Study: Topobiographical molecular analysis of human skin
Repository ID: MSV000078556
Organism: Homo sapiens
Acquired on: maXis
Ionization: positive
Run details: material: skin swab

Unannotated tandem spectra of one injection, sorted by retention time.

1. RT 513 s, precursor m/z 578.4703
227.200,1000
255.235,993
199.170,706
171.137,637
228.202,301
563.436,239
200.174,204
256.236,190
455.373,152
456.381,149
578.478,142
239.148,128
499.396,128
273.206,114
441.357,114
561.435,114
562.441,114
232.130,97
172.141,93
249.921,93
373.294,90
442.355,86

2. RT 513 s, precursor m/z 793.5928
309.279,1000
793.585,532
310.282,390
133.089,175
171.138,129
790.546,129
177.112,121
543.299,117
227.198,100
265.252,98
255.226,90
199.165,75
283.258,71
785.560,71
353.304,69
785.071,63
311.287,61
752.752,61
791.598,61
166.091,54
172.141,54
789.526,54

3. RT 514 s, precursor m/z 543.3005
543.295,1000
464.431,309
419.376,109
465.434,107
142.937,65
439.332,53
169.970,49
463.334,47
541.228,42
133.084,40
466.424,40
177.090,38
336.943,38
541.311,38
160.946,36
456.240,36
533.315,36
242.847,34
291.734,34
351.255,34
423.361,34
540.403,33

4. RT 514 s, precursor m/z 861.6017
861.591,1000
227.201,86
661.413,59
309.280,49
133.087,28
859.622,26
228.203,24
662.406,24
129.091,21
195.121,21
213.184,20
239.148,20
858.653,19
283.261,18
284.257,18
840.613,17
310.281,17
544.303,16
177.110,15
283.174,15
199.176,14
371.250,14

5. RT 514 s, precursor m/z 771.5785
309.279,1000
771.569,635
310.283,197
133.088,86
227.200,61
311.284,48
265.254,45
177.108,41
769.603,38
769.654,38
754.038,37
769.174,37
543.284,35
768.586,35
768.493,32
228.201,31
284.257,29
545.300,29
283.177,28
586.228,28
734.217,28
327.294,27

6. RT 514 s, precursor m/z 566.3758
441.352,1000
442.358,297
521.316,219
309.280,153
227.197,87
268.268,76
296.291,70
240.228,68
522.324,56
239.149,52
454.263,45
561.709,45
523.433,41
256.237,39
195.118,37
444.360,37
524.418,37
490.285,35
283.175,33
524.313,33
443.356,31

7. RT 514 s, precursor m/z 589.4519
464.428,1000
465.431,329
587.419,138
466.447,126
431.298,114
587.943,106
260.937,98
419.373,94
418.304,85
587.381,85
171.135,81
365.143,81
441.360,81
546.374,81
569.402,81
185.891,77
311.290,77
587.596,77
227.196,73
587.326,73
309.281,69
492.464,69

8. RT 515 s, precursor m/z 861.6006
861.591,1000
661.418,52
309.276,45
859.669,29
227.201,24
544.297,22
228.205,22
857.594,22
858.653,21
256.239,19
841.617,18
859.591,16
858.610,15
213.185,15
107.089,14
310.286,14
311.285,14
543.292,14
842.596,14
840.600,13
449.656,13
569.317,13

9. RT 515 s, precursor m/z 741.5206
741.514,1000
309.278,374
310.280,160
625.422,96
283.255,85
133.086,66
459.260,66
720.531,56
311.288,52
459.372,52
626.446,50
227.195,49
255.249,49
265.257,49
733.970,49
543.279,47
664.419,47
166.096,45
657.381,45
664.166,45
309.694,43
663.358,43

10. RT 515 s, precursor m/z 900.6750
227.201,1000
883.644,298
171.137,196
884.641,176
199.167,146
228.202,144
309.278,140
283.263,123
817.587,83
195.121,77
133.086,67
255.230,61
897.573,61
796.893,53
543.296,51
887.555,51
189.106,49
197.009,49
221.138,49
229.206,49
372.331,49
864.120,49

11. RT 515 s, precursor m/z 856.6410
227.201,1000
839.610,356
309.280,245
840.626,195
199.172,180
661.411,175
543.295,154
283.263,149
255.232,147
575.334,127
228.199,113
284.268,113
171.137,103
841.614,91
345.267,87
853.646,87
213.185,84
853.307,84
711.455,75
852.632,72
647.362,67
854.611,67

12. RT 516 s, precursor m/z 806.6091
806.599,1000
171.137,707
307.263,488
309.280,475
789.574,245
790.583,216
803.558,145
308.267,132
109.096,121
133.107,111
177.115,108
133.086,106
265.255,100
804.564,100
151.095,90
372.316,84
172.142,82
371.315,82
543.295,79
310.284,71
159.117,69
545.286,69

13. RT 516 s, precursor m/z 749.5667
309.280,1000
749.558,607
310.282,325
171.139,138
133.087,102
311.284,78
741.069,56
335.290,52
227.200,51
291.266,51
732.051,49
724.002,45
266.260,40
744.831,39
587.713,37
746.485,37
89.065,36
673.175,36
308.282,35
672.469,35
745.504,35
644.114,33

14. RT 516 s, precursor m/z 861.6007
861.593,1000
661.416,69
227.200,30
662.418,28
309.274,25
283.179,22
339.330,19
759.496,19
858.631,19
228.202,17
441.348,17
857.587,14
265.259,13
663.419,13
758.529,13
840.615,13
247.245,12
543.292,12
758.818,12
841.610,12
757.501,12
758.172,12

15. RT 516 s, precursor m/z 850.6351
850.629,1000
171.137,500
283.258,232
307.266,213
833.590,208
227.203,167
309.276,152
543.293,138
308.269,128
239.151,101
848.599,101
310.283,99
835.621,99
311.287,75
544.302,75
742.814,75
745.140,75
121.105,68
152.104,68
834.599,68
335.292,65
526.283,65

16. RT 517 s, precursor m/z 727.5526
309.279,1000
727.547,576
310.282,301
133.086,80
725.512,74
724.496,59
724.553,50
311.288,49
701.026,49
123.113,45
415.341,45
720.026,43
266.253,40
283.263,40
227.199,39
712.190,39
111.114,38
685.427,36
710.531,36
723.504,34
168.106,32
440.204,32

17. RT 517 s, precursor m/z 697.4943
697.486,1000
581.414,90
543.296,88
283.267,82
309.276,80
143.102,78
500.366,61
659.350,61
144.111,59
691.198,57
133.086,52
178.092,48
527.409,46
694.537,46
227.015,44
239.149,44
352.254,44
450.951,44
471.548,44
177.106,42
310.278,42
635.504,42

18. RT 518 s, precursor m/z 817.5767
309.278,1000
815.589,575
227.200,493
310.282,366
617.388,336
543.303,314
97.100,306
814.599,291
283.171,269
239.148,254
312.299,254
283.272,246
813.591,231
814.505,231
336.866,216
367.348,216
713.363,202
213.183,194
576.717,194
733.025,194
775.775,194
796.593,194

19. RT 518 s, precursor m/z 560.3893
463.400,1000
480.426,594
464.401,265
481.428,178
227.200,134
239.149,79
133.086,64
465.405,64
228.202,41
240.159,37
482.436,37
221.139,36
177.118,29
458.949,28
215.142,26
313.310,26
340.254,26
557.246,26
183.173,24
228.101,24
229.207,24
548.384,24

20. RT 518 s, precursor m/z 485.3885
485.382,1000
265.958,58
482.399,58
288.047,50

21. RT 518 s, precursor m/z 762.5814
762.571,1000
171.136,628
309.278,620
307.264,546
745.543,306
308.270,217
759.518,213
172.141,171
371.313,167
227.200,159
310.275,151
712.015,151
333.223,140
595.448,140
389.316,128
588.305,120
716.464,120
469.362,116
753.204,112
472.861,105
630.083,105
760.537,105

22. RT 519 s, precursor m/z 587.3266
587.321,1000
508.456,471
142.938,152
464.430,121
509.459,112
463.397,96
227.198,89
467.368,83
459.320,76
510.463,76
463.334,74
195.044,56
375.291,56
585.434,56
346.265,51
543.300,51
96.088,49
499.006,49
237.103,47
245.220,47
292.835,47
439.349,47

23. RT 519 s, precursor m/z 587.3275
587.321,1000
508.458,393
509.457,196
510.459,58
463.393,57
142.937,42
483.366,36
584.429,34
239.092,30
464.437,26
484.370,26
467.374,24
507.427,22
308.247,22
252.901,21
199.127,20
514.148,20
255.227,19
429.673,19
228.209,18
241.106,18
295.181,18

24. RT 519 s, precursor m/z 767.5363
767.529,1000
227.201,496
309.279,393
199.170,289
171.137,123
265.252,119
228.205,109
255.233,94
751.557,82
213.184,77
371.312,70
587.324,68
716.965,66
200.173,56
487.290,54
142.939,52
623.421,50
195.123,49
229.206,46
299.249,46
172.141,45
310.281,45

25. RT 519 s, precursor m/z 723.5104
723.503,1000
587.326,206
227.201,171
309.277,127
213.182,100
171.140,76
133.084,64
588.329,56
721.318,49
579.394,48
467.364,46
371.309,45
399.230,45
310.285,44
195.119,40
707.541,40
719.457,40
443.259,38
297.186,37
509.331,35
659.427,35
309.177,34

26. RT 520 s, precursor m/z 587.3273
587.322,1000
508.456,438
509.460,191
463.406,128
142.940,67
483.362,67
584.439,56
419.309,51
464.414,47
265.104,37
467.371,35
511.463,35
309.276,32
507.368,31
507.421,30
357.344,27
463.349,27
133.082,26
377.309,26
509.556,26
177.106,25
155.068,23

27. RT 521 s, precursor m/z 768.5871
768.581,1000
255.234,956
309.278,755
227.202,414
171.136,365
195.123,287
310.282,230
239.149,213
372.326,193
228.202,189
599.280,139
765.599,135
487.289,131
623.414,131
587.319,127
265.254,119
283.170,119
764.570,115
177.116,107
95.085,103
247.249,103
371.313,103

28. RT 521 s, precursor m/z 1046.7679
227.201,1000
1046.757,761
228.205,152
255.231,86
199.169,73
1029.731,42
309.282,30
587.314,25
588.326,24
256.234,22
171.138,21

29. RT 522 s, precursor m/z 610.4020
485.381,1000
529.409,526
486.385,342
530.410,113
531.413,57
255.240,48
487.387,45
309.283,44
258.141,32
327.342,32
488.400,32
252.187,31
397.226,31
377.201,29
467.882,29
285.197,28
275.114,27
441.265,27
141.117,25
327.299,25
458.886,25
543.288,23

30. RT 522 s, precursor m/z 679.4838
679.475,1000
309.280,456
485.381,228
227.200,186
213.184,119
177.114,112
337.099,112
486.390,112
656.995,105
664.469,98
657.483,95
663.505,95
133.087,84
138.972,84
227.091,84
552.490,84
568.905,84
663.455,84
199.168,81
258.905,81
383.786,81
599.260,81

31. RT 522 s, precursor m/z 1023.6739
1023.661,1000
309.281,107
587.314,98
484.366,63
1019.687,44
904.601,42
133.084,37
965.256,37
1005.275,37
437.240,36
545.386,36
1004.934,36
195.122,34
490.168,34
773.563,34
957.956,34
231.044,32
261.137,32
918.955,32
940.646,32
971.635,32
1020.689,32

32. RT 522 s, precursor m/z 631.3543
631.347,1000
309.279,181
552.485,181
509.461,117
527.387,117
553.489,112
511.395,107
552.385,76
142.939,69
508.459,64
512.397,64
156.085,62
584.892,60
507.376,57
617.531,55
247.242,50
243.128,48
270.877,48
302.961,48
507.427,48
543.294,48
551.480,48

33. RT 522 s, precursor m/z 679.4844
679.478,1000
339.325,269
485.379,181
309.282,164
663.451,100
665.511,100
171.142,97
227.203,95
677.381,76
676.427,72
321.120,69
213.180,62
383.137,60
266.250,58
332.865,58
366.135,58
628.413,58
116.085,53
439.212,53
626.481,53
133.086,51
167.182,51

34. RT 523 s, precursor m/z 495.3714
495.367,1000
493.329,168
183.172,137
450.488,103
266.166,99
325.879,88
410.848,84
129.985,80
227.200,80
255.239,76
312.306,76
125.064,73
141.112,73
271.217,73
451.357,73
413.320,69

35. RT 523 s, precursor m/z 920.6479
920.637,1000
789.995,155
227.199,127
228.204,118
917.683,97
587.321,87
677.982,86
719.456,84
916.686,78
321.930,60
565.960,57
309.275,56
433.939,55
545.964,53
229.200,49
239.156,48
631.351,44
453.949,40
451.954,35
657.973,33
431.952,31
229.923,30

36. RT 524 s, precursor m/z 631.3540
631.345,1000
552.484,171
511.402,64
553.486,62
142.935,61
309.281,51
133.082,40
508.453,36
512.397,35
423.347,32
255.232,30
551.448,30
507.430,28
239.086,27
620.394,25
527.393,24
199.090,23
227.201,23
528.393,23
581.902,23
219.125,20
243.117,20

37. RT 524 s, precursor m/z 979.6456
979.635,1000
227.203,96
309.278,57
255.232,55
976.654,50
917.574,42
975.658,39
603.315,35
899.244,34
377.258,32
845.572,32
793.165,30
922.295,30
228.209,28
283.169,28
283.259,28
99.039,27
207.020,27
371.304,27
471.371,27
631.354,27
847.521,27

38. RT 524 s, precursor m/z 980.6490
980.637,1000
227.199,193
587.312,50
631.344,48
902.825,46
228.197,44
847.220,44
309.279,42
920.618,42
863.221,41
960.301,41
525.689,39
93.072,37
151.100,37
215.127,37
782.507,37
974.977,37
310.300,35
812.214,35
902.741,35
919.677,35
977.188,35

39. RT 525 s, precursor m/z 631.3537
552.593,1000
511.500,599
553.596,453
142.966,253
551.568,246
255.285,178
309.345,168
512.507,159
507.520,133
582.526,129
177.147,123
193.083,123
310.346,123
239.134,117
419.392,110
484.458,110
554.592,100
583.029,97
171.118,87
439.434,81
375.355,78
602.747,78

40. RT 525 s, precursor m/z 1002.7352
227.246,1000
228.250,175
283.321,174
919.816,111
255.281,106
199.209,68
171.172,61
985.895,61
920.820,51
229.252,29
986.908,29
133.113,25
284.323,20

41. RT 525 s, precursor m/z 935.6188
227.245,1000
309.342,434
932.909,274
933.528,255
883.422,236
199.215,226
359.354,226
633.481,226
819.357,226
898.250,217
920.126,217
930.821,217
933.480,217
133.113,207
139.142,198
282.263,198
782.174,198
883.768,198
111.138,189
192.048,189
239.192,189
245.085,189

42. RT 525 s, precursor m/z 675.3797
199.206,1000
555.535,966
227.247,829
239.136,453
255.285,427
309.339,427
556.534,385
627.053,376
623.570,350
628.526,325
415.331,291
287.205,282
111.069,256
671.608,256
597.641,248
265.157,239
524.505,239
596.629,239
307.332,231
508.926,231
552.594,222
626.059,222

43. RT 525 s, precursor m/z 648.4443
568.593,1000
573.549,309
569.593,271
551.561,203
602.065,148
227.247,128
133.111,108
256.282,98
309.338,98
570.598,90
645.422,83
327.273,73
255.103,70
385.336,68
641.602,68
255.309,58
290.923,55
552.565,55
174.188,53
234.096,53
503.498,53
642.583,53

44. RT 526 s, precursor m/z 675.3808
555.650,1000
556.645,836
171.208,791
199.252,609
239.181,464
596.748,409
672.749,391
177.181,382
626.672,327
557.648,309
623.698,300
324.991,291
341.999,282
551.594,273
636.110,264
195.143,254
597.760,254
188.182,246
240.197,246
133.136,236
407.971,227
327.289,218

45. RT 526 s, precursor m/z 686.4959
133.137,1000
468.069,950
177.179,925
682.809,675
329.372,650
663.149,650
283.279,625
315.992,625
424.031,625
638.221,625
183.132,600
225.127,600
267.273,600
127.160,575
221.229,575
388.400,575
399.401,575
637.732,575
655.177,575
123.167,550
207.098,550
219.117,550

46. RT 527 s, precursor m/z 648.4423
568.707,1000
551.672,309
569.710,245
573.663,157
570.707,96
133.140,49
552.677,46
601.688,38
593.169,30
553.682,29
571.714,25
327.331,21
568.806,21

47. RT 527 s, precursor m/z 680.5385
171.207,1000
677.644,263
172.208,216
199.248,198
597.750,185
133.141,116
663.765,116
598.761,103
629.657,103
678.648,94
371.377,91
560.216,88
596.739,88
599.759,88
573.224,81
101.100,78
246.207,78
254.237,78
265.180,78
558.649,78
144.137,75
314.918,75

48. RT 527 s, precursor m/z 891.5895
133.138,1000
109.146,944
882.137,556
331.374,463
838.634,463
889.174,463
177.180,445
443.256,445
527.626,445
786.508,445
791.850,445
221.224,426
793.886,426
615.743,407
195.200,389
596.722,389
739.111,389
792.156,389
889.464,389
187.223,352
189.185,352
271.337,352

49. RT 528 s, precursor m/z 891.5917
227.245,1000
309.336,706
133.111,573
239.197,515
831.754,515
793.723,485
889.713,456
722.536,427
397.415,412
720.542,397
222.180,382
833.762,382
843.065,382
124.099,368
165.024,353
212.982,353
311.217,353
675.499,353
721.563,353
772.638,353
140.183,338
371.286,338

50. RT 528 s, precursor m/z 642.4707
227.248,1000
582.015,737
162.156,684
200.215,632
597.428,632
610.543,632
596.058,606
195.164,579
469.409,579
593.536,579
639.650,579
199.172,552
442.451,552
640.508,552
255.288,526
353.270,526
604.525,526
635.055,526
191.208,500
201.216,500
274.217,500
361.259,500

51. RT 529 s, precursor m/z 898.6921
898.682,1000
227.201,674
228.204,190
831.577,119
832.586,93
283.263,88
255.234,73
195.121,63
199.172,57
853.620,57
171.138,47
895.576,47
177.110,39
896.631,39
189.113,34
894.596,32
310.285,31
791.854,31
896.501,31
133.086,29
239.150,29
659.400,29

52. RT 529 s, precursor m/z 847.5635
847.554,1000
749.535,109
227.200,94
309.278,79
763.432,62
750.543,38
327.199,35
747.483,32
310.283,28
742.141,27
675.368,26
676.376,26
677.392,26
740.798,25
263.164,24
715.961,24
742.477,24
95.087,23
376.223,23
741.754,23
747.425,23
843.521,23

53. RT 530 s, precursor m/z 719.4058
719.397,1000
599.445,225
600.453,166
618.458,142
615.408,91
619.465,90
227.198,71
640.542,69
617.465,59
641.545,57
283.268,52
616.450,49
353.162,46
243.123,45
615.457,41
309.281,40
601.458,40
415.779,37
639.503,36
434.765,35
283.115,34
349.183,31

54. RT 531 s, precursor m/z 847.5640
847.555,1000
749.536,211
750.542,85
309.277,53
787.557,52
763.429,44
788.562,29
746.579,22
751.551,21
196.122,19
227.205,19
177.110,18
796.898,18
731.526,17
808.813,15
828.456,15
845.503,15
654.331,14
714.086,14
764.420,14
832.895,14
89.059,14

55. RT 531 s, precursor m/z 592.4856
227.201,1000
199.170,769
592.477,485
228.205,201
200.174,116
255.232,77
575.454,46
309.283,39
171.137,32
576.458,31
310.283,26
183.185,23
276.160,23
256.246,22
326.723,22
404.318,22
145.084,21
165.114,20
255.265,20
331.248,20
577.465,20

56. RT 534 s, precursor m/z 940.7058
940.695,1000
309.279,611
171.139,582
924.662,123
172.137,114
310.285,103
923.664,86
353.302,63
743.552,62
291.272,58
311.296,58
819.578,58
787.555,57
839.572,57
820.580,54
788.548,51
133.085,42
839.620,42
851.464,42
785.022,40
822.856,38
852.454,38

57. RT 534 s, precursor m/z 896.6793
896.666,1000
309.279,888
171.138,453
310.281,133
880.634,102
172.140,93
775.563,85
831.586,85
892.605,70
95.086,64
776.549,63
879.647,52
894.563,51
227.198,49
283.267,48
795.579,48
881.641,48
124.121,43
718.459,42
807.433,42
809.431,42
893.599,42

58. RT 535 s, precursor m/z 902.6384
899.674,1000
898.674,873
310.280,822
171.138,810
619.368,582
309.279,493
743.515,430
815.583,392
311.279,342
759.531,316
839.570,316
278.156,304
757.508,304
742.494,291
806.479,291
900.547,291
900.928,278
190.116,266
265.258,266
398.304,266
731.134,266
799.010,266

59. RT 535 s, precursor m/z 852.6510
852.643,1000
309.278,518
171.137,375
310.281,308
787.545,161
731.529,123
283.263,97
835.612,81
227.200,75
848.556,74
172.139,69
133.084,68
836.609,64
137.100,57
732.540,57
849.571,51
751.545,50
743.527,49
699.491,46
195.120,39
669.373,37
749.534,37

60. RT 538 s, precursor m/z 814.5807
814.575,1000
810.630,207
811.639,192
531.318,177
309.281,134
227.202,93
310.286,80
812.633,68
669.453,63
459.371,58
195.123,53
309.323,49
171.134,48
151.096,46
691.112,45
173.144,40
670.460,39
613.353,38
656.487,38
743.533,38
283.171,36
283.267,36

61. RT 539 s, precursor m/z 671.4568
671.450,1000
309.275,116
667.754,51
668.097,48
616.842,46
151.101,43
178.118,41
243.147,41
135.119,39
227.200,39
573.721,39
667.938,39
296.212,37
571.718,37
166.922,36
191.181,36
572.061,36
215.121,34
355.283,34
367.366,34
368.363,34
415.255,34

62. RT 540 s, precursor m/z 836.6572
309.277,1000
171.138,992
833.594,371
791.587,363
173.150,250
548.485,194
726.136,194
813.862,194
834.611,194
199.171,185
329.228,185
799.852,185
481.265,177
310.289,169
769.542,169
661.842,161
699.505,161
799.183,161
833.708,161
200.169,153
227.198,153
301.239,153

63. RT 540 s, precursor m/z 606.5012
227.201,1000
228.204,134
255.231,93
301.238,72
345.261,66
589.467,60
199.168,51
590.474,39
283.263,38
571.461,33
483.397,31
346.267,28
171.134,25
591.475,25
606.501,23
589.530,22
